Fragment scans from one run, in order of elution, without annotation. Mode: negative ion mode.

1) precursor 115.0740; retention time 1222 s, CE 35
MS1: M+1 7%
115.0741;100, 83.0116;22, 71.0117;16, 59.9833;7, 59.0119;4, 56.9937;3, 60.0069;3, 84.0149;1, 71.0478;1

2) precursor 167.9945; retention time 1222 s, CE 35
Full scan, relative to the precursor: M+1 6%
68.9936;100, 69.9969;3

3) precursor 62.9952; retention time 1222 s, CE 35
61.9863;100, 62.9953;23, 61.9944;15

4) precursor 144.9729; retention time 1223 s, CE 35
56.9938;100, 60.9911;15, 100.9834;14

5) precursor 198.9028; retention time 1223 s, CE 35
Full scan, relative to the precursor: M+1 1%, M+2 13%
60.9911;100, 154.9129;12, 198.9030;10, 172.9236;8, 72.9676;7

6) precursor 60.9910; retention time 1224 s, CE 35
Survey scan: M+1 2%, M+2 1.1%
60.9911;100

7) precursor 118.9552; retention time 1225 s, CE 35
60.9911;100, 74.9656;37, 62.9953;7, 61.9942;7, 61.9863;6, 72.9675;6

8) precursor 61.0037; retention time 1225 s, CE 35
60.9911;100

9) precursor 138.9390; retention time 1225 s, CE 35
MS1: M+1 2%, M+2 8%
56.9938;100, 59.9832;22, 72.9675;10

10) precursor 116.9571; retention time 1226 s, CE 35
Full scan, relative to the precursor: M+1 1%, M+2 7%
60.9911;100, 72.9675;39

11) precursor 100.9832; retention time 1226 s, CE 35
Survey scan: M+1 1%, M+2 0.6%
56.9938;100, 60.9910;35

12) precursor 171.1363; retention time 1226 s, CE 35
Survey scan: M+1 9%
171.1365;100, 127.0739;10, 96.9576;1, 115.0742;1, 128.0773;1

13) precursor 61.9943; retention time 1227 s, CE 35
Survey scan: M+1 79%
60.9910;100, 61.9863;14, 61.9943;3

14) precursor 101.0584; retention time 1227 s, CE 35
56.9938;100, 101.0584;83, 60.9910;38

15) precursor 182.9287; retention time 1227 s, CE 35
60.9910;100, 156.9494;76, 138.9389;67, 56.9938;48, 182.9284;38, 112.9834;4, 59.9832;4

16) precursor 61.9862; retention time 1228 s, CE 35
61.9863;100, 59.4882;8

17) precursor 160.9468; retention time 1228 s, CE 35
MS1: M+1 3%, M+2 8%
60.9911;100, 72.9675;55, 116.9572;13

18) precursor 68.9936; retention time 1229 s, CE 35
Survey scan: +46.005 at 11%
68.9936;100

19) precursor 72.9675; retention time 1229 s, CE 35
72.9674;100, 58.2990;59, 59.6471;53, 66.5903;47, 62.1873;47

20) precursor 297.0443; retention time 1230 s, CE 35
297.0445;100, 149.0070;99, 264.9822;58, 281.0133;28, 265.9821;11, 282.9924;10, 150.0068;7, 223.0261;5, 282.0135;5, 92.9989;3

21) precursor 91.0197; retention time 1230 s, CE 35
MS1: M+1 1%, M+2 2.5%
74.9886;100, 91.0198;29, 75.9599;6, 59.9652;4, 75.9881;3

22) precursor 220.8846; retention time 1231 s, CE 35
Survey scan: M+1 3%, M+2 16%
56.9938;100, 220.8847;88, 72.9675;36, 59.9833;19, 114.9626;5, 130.9361;4

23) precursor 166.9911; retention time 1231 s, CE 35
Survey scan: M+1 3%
68.9936;100, 166.9914;6

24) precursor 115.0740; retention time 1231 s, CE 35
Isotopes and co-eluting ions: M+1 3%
115.0741;100, 83.0116;25, 71.0117;16, 59.0118;8, 60.0070;5, 59.9832;1, 71.0480;1

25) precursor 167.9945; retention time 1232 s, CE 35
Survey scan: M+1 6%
68.9936;100

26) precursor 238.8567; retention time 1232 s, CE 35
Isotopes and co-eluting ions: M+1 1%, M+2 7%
223.0258;100, 72.9675;98, 238.8569;67, 74.9656;43, 59.9832;18, 60.9910;15, 130.9365;11, 91.0198;9, 132.9345;4, 224.0267;4, 116.9570;3

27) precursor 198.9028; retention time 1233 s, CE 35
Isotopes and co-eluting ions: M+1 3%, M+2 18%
60.9911;100, 154.9129;19, 172.9241;13, 198.9029;8, 72.9675;6

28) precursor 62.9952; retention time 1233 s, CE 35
61.9863;100, 62.9953;34, 61.9944;21

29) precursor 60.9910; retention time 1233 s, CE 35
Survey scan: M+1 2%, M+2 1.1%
60.9911;100

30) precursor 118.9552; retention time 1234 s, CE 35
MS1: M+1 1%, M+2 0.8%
60.9911;100, 74.9656;37, 62.9953;9, 61.9863;6, 61.9944;6, 72.9675;5

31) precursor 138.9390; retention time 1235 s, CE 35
56.9938;100, 59.9832;21, 72.9676;9, 114.9625;6, 60.9909;5, 95.9834;5, 138.9391;3

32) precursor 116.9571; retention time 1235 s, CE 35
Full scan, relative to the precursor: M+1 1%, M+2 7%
60.9911;100, 72.9675;38

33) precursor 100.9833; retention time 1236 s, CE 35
56.9938;100, 60.9911;36

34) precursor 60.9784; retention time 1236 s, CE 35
60.9911;100

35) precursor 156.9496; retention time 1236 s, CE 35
72.9676;100, 74.9656;80, 60.9910;61, 59.9831;55, 101.0584;37, 90.9689;19, 56.9936;17, 74.9914;12, 97.0634;9, 128.9125;8, 95.9825;8

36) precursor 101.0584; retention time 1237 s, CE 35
101.0584;100, 56.9938;51, 60.9911;20

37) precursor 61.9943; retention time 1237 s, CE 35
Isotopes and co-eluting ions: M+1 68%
60.9911;100, 61.9863;14, 61.9944;3

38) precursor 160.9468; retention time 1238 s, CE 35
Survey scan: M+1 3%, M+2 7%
60.9911;100, 72.9675;62, 116.9573;13

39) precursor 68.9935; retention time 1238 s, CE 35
68.9936;100, 65.9876;1, 56.9078;1

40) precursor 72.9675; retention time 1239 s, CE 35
72.9675;100, 66.3413;51, 64.7693;48, 68.6488;47, 61.1961;46, 51.3015;44, 51.2923;41

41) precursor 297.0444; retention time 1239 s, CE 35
297.0445;100, 149.0071;96, 264.9821;54, 281.0131;27, 282.9926;9, 265.9822;7, 150.0066;6, 223.0250;6, 282.0149;5, 92.9988;3

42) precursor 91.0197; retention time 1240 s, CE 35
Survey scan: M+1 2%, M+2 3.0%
74.9886;100, 91.0198;27, 75.9600;5, 59.9653;4, 75.9882;4

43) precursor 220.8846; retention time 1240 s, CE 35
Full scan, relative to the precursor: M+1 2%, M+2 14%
220.8848;100, 56.9938;98, 72.9675;35, 59.9832;18, 60.9910;5, 114.9624;5, 130.9363;3

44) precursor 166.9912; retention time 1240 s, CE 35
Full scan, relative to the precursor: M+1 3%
68.9936;100, 166.9911;6

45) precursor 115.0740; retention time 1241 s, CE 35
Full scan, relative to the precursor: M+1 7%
115.0741;100, 83.0116;22, 71.0117;19, 59.0118;8, 60.0069;3, 59.9831;1, 84.0149;1

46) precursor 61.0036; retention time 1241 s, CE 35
60.9911;100

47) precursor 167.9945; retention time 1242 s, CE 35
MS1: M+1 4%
68.9936;100

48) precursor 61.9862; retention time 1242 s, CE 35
60.9911;100, 61.9863;14

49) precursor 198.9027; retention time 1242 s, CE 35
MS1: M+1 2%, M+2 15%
60.9911;100, 154.9130;14, 172.9238;12, 198.9034;8, 72.9676;6

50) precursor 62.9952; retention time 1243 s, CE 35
62.9953;100, 60.9911;2

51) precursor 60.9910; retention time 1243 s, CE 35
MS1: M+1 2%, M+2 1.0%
60.9911;100

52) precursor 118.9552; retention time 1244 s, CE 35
60.9911;100, 74.9657;38, 62.9953;10, 61.9862;9, 61.9943;6, 72.9675;6

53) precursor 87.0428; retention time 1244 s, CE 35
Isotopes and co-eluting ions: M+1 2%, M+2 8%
87.0429;100, 57.0325;1, 73.1041;1, 50.9547;1

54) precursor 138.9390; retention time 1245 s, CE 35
56.9938;100, 59.9833;19, 72.9674;10, 95.9833;4, 138.9393;4, 55.0281;4, 114.9621;3, 60.9910;3

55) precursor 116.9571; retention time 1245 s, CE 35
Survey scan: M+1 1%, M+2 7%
60.9911;100, 72.9675;36

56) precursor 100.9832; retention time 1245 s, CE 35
56.9938;100, 60.9911;38

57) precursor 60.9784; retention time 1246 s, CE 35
60.9911;100

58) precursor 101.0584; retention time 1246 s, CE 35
101.0585;100, 56.9938;50, 60.9911;20

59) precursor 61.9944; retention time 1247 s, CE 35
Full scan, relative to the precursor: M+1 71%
60.9911;100, 61.9863;18, 61.9944;3

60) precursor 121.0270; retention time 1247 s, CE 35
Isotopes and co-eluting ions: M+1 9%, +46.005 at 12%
93.0323;100, 121.0271;40, 94.0356;6

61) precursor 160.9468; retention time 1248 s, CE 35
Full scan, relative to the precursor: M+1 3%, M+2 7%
60.9911;100, 72.9675;57, 116.9571;15, 61.9861;4

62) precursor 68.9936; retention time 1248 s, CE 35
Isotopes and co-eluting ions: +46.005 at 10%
68.9936;100

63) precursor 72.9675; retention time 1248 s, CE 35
72.9676;100, 69.2237;43, 55.6052;42, 61.8673;38, 53.6448;36

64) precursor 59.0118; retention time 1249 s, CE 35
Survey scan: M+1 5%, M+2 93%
59.0118;100, 57.9737;1

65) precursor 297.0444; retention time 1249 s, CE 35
149.0070;100, 297.0445;91, 264.9820;54, 281.0133;29, 282.9933;11, 265.9823;10, 150.0069;7, 282.0136;6, 223.0259;6, 92.9989;4, 74.9883;3

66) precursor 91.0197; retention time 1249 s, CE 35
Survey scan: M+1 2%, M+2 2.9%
74.9885;100, 91.0197;28, 59.9651;5, 75.9599;5, 75.9882;4

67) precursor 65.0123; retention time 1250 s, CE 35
65.0124;100, 63.9904;1, 64.0046;1

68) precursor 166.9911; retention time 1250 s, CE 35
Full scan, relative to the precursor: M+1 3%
68.9936;100, 166.9913;5

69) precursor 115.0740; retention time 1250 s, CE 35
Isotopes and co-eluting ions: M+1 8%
115.0740;100, 83.0115;22, 71.0117;16, 59.0117;2, 59.9832;1, 84.0147;1, 92.0085;1, 56.9506;1

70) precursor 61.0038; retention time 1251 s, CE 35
60.9911;100

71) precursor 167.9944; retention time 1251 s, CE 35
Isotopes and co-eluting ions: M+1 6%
68.9936;100, 69.9969;3

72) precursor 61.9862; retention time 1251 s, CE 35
60.9910;100, 61.9863;17, 61.9943;3

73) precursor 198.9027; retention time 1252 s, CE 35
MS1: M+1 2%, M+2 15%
60.9910;100, 198.9028;14, 154.9130;9, 172.9234;7, 72.9675;6

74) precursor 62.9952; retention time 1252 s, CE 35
61.9863;100, 62.9953;21

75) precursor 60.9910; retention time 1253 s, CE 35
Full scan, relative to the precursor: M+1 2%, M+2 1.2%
60.9911;100

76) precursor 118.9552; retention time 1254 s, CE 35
60.9911;100, 74.9656;30, 61.9863;12, 62.9953;8, 61.9944;5, 72.9674;4

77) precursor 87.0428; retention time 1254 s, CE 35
87.0428;100, 51.9440;1

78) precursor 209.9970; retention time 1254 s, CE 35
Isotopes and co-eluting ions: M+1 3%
121.0271;100, 68.9935;95, 166.0520;70, 166.9917;70, 170.9854;43, 104.9933;36, 86.0589;20, 53.9909;16

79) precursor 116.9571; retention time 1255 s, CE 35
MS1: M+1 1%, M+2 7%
60.9911;100, 72.9676;36

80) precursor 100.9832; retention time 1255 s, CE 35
56.9938;100, 60.9911;40

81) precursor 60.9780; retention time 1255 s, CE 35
60.9911;100

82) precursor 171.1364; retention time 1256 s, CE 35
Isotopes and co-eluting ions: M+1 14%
171.1365;100, 127.0740;11, 96.9578;1, 128.0774;1

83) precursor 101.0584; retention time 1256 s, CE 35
101.0584;100, 56.9938;46, 60.9911;21, 61.9862;1

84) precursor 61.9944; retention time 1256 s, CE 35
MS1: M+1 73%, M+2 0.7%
60.9911;100, 61.9863;24

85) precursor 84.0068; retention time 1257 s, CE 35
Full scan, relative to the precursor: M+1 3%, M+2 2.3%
75.4281;100, 52.7963;94, 75.1434;85, 55.8092;84, 67.1201;83, 56.5737;81, 73.7197;78

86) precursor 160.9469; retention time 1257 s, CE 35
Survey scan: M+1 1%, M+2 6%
60.9911;100, 72.9676;50, 116.9572;14, 61.9863;11

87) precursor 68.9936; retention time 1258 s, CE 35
68.9936;100

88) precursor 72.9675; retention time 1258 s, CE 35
72.9675;100, 57.9912;79, 53.9762;61, 54.6418;57, 52.5389;55

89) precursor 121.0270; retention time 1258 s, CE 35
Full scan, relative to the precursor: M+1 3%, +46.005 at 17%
93.0322;100, 121.0271;40, 94.0356;6

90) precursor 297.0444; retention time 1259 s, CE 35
297.0446;100, 149.0070;99, 264.9822;50, 281.0134;29, 282.9923;11, 265.9821;9, 150.0067;6, 223.0253;5, 282.0144;4, 74.9885;4, 92.9987;3

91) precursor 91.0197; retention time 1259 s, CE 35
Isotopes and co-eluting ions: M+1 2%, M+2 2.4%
74.9886;100, 91.0198;31, 75.9600;7, 59.9653;5, 75.9880;4

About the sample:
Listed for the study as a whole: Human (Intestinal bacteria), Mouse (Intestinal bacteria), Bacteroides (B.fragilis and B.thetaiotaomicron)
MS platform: Thermo Q-Exactive HF
Run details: time: 24 h; method: HILIC-HRMS; treatment: 13C-labelled inulin tracer; material: microbial cells
Dataset: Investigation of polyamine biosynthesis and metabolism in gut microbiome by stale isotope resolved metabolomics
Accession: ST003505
